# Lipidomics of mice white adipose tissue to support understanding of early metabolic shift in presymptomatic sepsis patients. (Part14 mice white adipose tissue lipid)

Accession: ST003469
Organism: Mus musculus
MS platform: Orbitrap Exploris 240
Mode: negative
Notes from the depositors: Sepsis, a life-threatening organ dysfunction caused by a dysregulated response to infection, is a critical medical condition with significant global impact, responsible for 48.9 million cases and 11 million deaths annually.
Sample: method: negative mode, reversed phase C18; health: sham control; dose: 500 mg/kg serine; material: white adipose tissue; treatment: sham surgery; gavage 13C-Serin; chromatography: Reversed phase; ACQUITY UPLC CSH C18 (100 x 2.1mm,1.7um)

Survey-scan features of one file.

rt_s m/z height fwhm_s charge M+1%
287 960.071 2.7e5 8 1 69
287 916.188 2.5e5 5 - -
287 963.070 1.8e5 5 - -
287 911.071 1.6e5 7 - -
287 792.518 1.6e5 10 - -
287 942.067 7.0e5 8 - -
287 922.027 6.2e5 7 1 48
287 918.032 5.5e5 8 1 65
287 880.060 4.0e5 8 - -
287 905.061 3.7e5 8 1 58
287 938.091 1.7e5 7 - -
287 857.573 1.5e5 10 - -
288 881.518 4.8e5 6 1 49
288 742.502 2.6e5 5 1 34
288 822.530 2.1e5 8 - -
288 915.090 1.6e5 8 1 84
288 889.171 1.4e5 3 - -
289 784.512 4.4e5 5 1 52
289 984.112 1.6e5 8 - -
289 656.228 2.3e5 3 1 28
290 654.231 2.0e5 4 - -
290 542.442 6.8e5 5 1 38
290 532.414 3.9e5 5 1 32
290 804.517 3.7e5 8 1 51
290 559.433 1.9e5 5 1 33
290 610.430 1.7e5 5 - -
290 590.419 1.4e5 6 1 35
291 383.353 2.6e5 4 - -
291 496.437 2.5e5 6 1 33
291 695.130 1.4e5 5 1 57
292 819.517 2.0e5 7 1 56
292 688.492 2.9e5 7 - -
292 341.049 2.2e5 79 - -
293 407.295 5.9e5 5 1 33
294 856.570 2.2e5 12 - -
294 756.518 4.0e5 7 1 42
294 974.019 1.5e5 5 - -
295 934.066 4.7e5 5 1 75
295 938.092 3.3e5 5 1 68
295 877.114 2.2e5 4 1 65
296 857.131 6.7e5 5 1 74
296 806.530 4.2e5 14 1 48
296 779.115 3.1e5 5 1 79
296 806.135 2.6e5 5 1 74
296 905.979 1.7e5 5 1 58
296 948.117 1.4e5 5 1 82
296 699.094 1.4e5 4 1 52
296 572.189 2.5e5 5 1 32
296 845.533 2.4e5 5 1 71
296 678.449 1.9e5 11 1 53
297 690.450 7.7e5 7 1 45
302 566.442 5.2e5 6 1 38
302 616.434 3.0e5 7 1 38
304 608.234 2.3e5 6 1 33
305 598.205 4.4e5 7 1 32
305 719.534 4.0e5 7 1 45
305 734.437 3.9e5 6 1 39
305 796.408 2.3e5 6 1 47
305 527.376 1.9e5 5 1 30
305 893.153 1.7e5 5 1 70
305 864.395 1.6e5 5 1 44
305 849.110 1.5e5 5 1 70
306 803.105 2.3e5 5 1 69
306 564.403 1.4e5 7 1 33
306 953.121 1.3e5 7 1 96
306 588.466 4.1e5 5 1 39
306 700.492 1.6e5 7 1 50
308 821.533 1.8e5 7 - -
308 795.517 6.2e5 6 1 53
308 563.130 5.9e5 5 1 44
308 857.518 1.8e5 5 1 51
308 745.501 1.4e5 5 1 49
309 706.023 7.8e5 5 1 47
309 704.026 6.8e5 5 1 55
309 728.109 3.4e5 5 1 59
309 738.135 2.8e5 5 1 60
309 764.036 2.4e5 5 1 55
309 768.518 2.2e5 11 - -
310 667.135 2.5e5 5 1 51
310 822.531 2.2e5 7 1 52
310 831.501 1.4e5 5 1 36
310 881.518 7.6e5 5 1 57
310 671.099 3.1e5 5 1 65
311 692.465 2.0e5 5 1 34
312 722.497 3.1e5 8 1 39
313 784.492 2.1e5 5 1 58
313 846.423 1.6e5 8 1 58
314 784.453 2.3e5 7 1 58
315 221.842 6.2e5 77 - -
315 261.892 2.7e5 77 - -
315 732.520 2.1e5 20 - -
315 223.840 1.3e5 75 - -
316 700.491 2.3e5 5 1 43
316 231.918 2.1e5 76 - -
316 297.047 1.5e5 7 - -
317 203.087 5.3e5 5 - -
317 654.088 2.5e5 4 1 44
317 632.493 2.0e5 6 1 41
317 706.502 1.7e5 4 - -
317 789.144 8.6e5 6 1 69
317 860.126 8.3e5 5 - -
317 861.105 5.8e5 5 1 45
317 217.866 3.7e5 76 - -
317 229.921 3.0e5 75 - -
317 209.834 2.0e5 40 - -
317 902.114 1.9e5 5 1 78
317 203.074 1.7e5 5 - -
317 383.353 1.6e5 5 - -
317 219.892 1.5e5 40 - -
317 849.111 1.5e5 5 1 78
318 861.113 5.9e5 5 1 44
318 207.837 5.6e5 76 - -
318 215.868 5.4e5 77 - -
318 745.549 5.1e5 6 1 42
318 205.840 4.8e5 51 - -
318 868.003 4.5e5 5 1 72
318 653.087 2.6e5 5 - -
318 815.141 2.4e5 5 1 76
318 239.903 1.5e5 83 - -
318 803.121 1.4e5 5 - -
319 841.524 2.0e5 5 - -
319 857.518 1.6e5 7 1 56
319 802.122 1.6e5 5 - -
319 833.035 1.4e5 5 - -
319 835.032 1.3e5 5 - -
320 771.517 9.3e5 6 1 52
320 642.450 3.9e5 8 1 43
320 907.534 2.8e5 5 1 56
321 848.544 5.1e5 8 1 55
321 749.546 4.8e5 7 1 49
321 586.204 1.8e5 6 1 42
321 806.495 1.5e5 7 - -
322 797.533 3.2e5 6 - -
322 807.500 1.6e5 7 1 37
322 716.522 1.4e5 5 1 47
323 898.559 7.1e5 6 1 54
323 714.507 2.1e5 6 1 49
323 472.137 1.6e5 5 - -
323 474.134 1.3e5 5 - -
325 612.445 7.3e5 5 1 38
325 704.465 5.7e5 7 1 52
325 561.448 4.6e5 5 1 29
325 498.452 4.4e5 5 1 36
325 623.317 3.5e5 5 1 41
325 748.513 2.7e5 13 - -
325 633.346 2.3e5 6 1 39
325 1007.147 2.0e5 5 1 94
325 822.070 7.6e5 5 1 64
325 534.429 7.2e5 5 1 29
325 842.127 4.6e5 5 1 66
325 835.097 4.5e5 5 1 71
325 803.105 3.9e5 7 - -
325 804.106 3.2e5 6 1 81
325 796.570 2.6e5 7 1 47
325 956.152 1.9e5 5 1 73
325 659.294 1.8e5 5 1 41
325 929.132 1.5e5 5 1 76
325 828.576 1.5e5 6 1 59
327 297.047 1.8e5 14 1 23
328 742.481 1.4e5 8 1 54
329 825.547 2.0e5 8 1 31
330 993.493 1.8e5 5 1 48
331 925.505 5.7e5 5 1 51
331 987.475 3.2e5 6 1 65
331 758.534 2.2e5 16 1 46
331 1055.463 2.1e5 6 1 56
331 624.445 1.8e5 6 1 50
332 219.845 9.4e5 77 - -
332 798.528 6.4e5 7 1 45
332 381.337 3.0e5 29 1 31
332 556.458 2.6e5 6 1 34
332 546.429 1.7e5 6 1 41
332 954.123 1.7e5 6 1 76
332 953.121 1.7e5 7 - -
332 858.580 1.4e5 7 1 61
332 573.448 1.3e5 5 1 35
332 857.131 6.3e5 5 1 64
332 789.144 5.1e5 5 1 78
332 642.450 4.7e5 8 1 41
332 860.111 3.0e5 5 1 78
332 729.178 2.8e5 10 1 60
332 255.822 2.1e5 75 - -
333 888.061 6.9e5 5 1 78
333 806.135 6.2e5 5 1 65
333 256.955 5.6e5 79 - -
333 779.115 5.1e5 6 1 69
333 878.032 4.6e5 5 1 73
333 859.113 3.2e5 7 - -
333 820.549 2.0e5 8 1 48
333 815.139 1.4e5 5 1 82
333 716.523 1.4e5 5 1 65
334 210.950 6.5e5 79 - -
334 808.549 3.3e5 10 1 45
334 257.819 2.4e5 75 - -
334 494.106 2.0e5 47 1 29
334 714.508 2.0e5 6 1 45
335 502.137 3.0e5 74 - -
335 744.496 2.3e5 7 1 49
335 492.109 2.0e5 66 - -
336 760.453 4.4e5 7 1 45
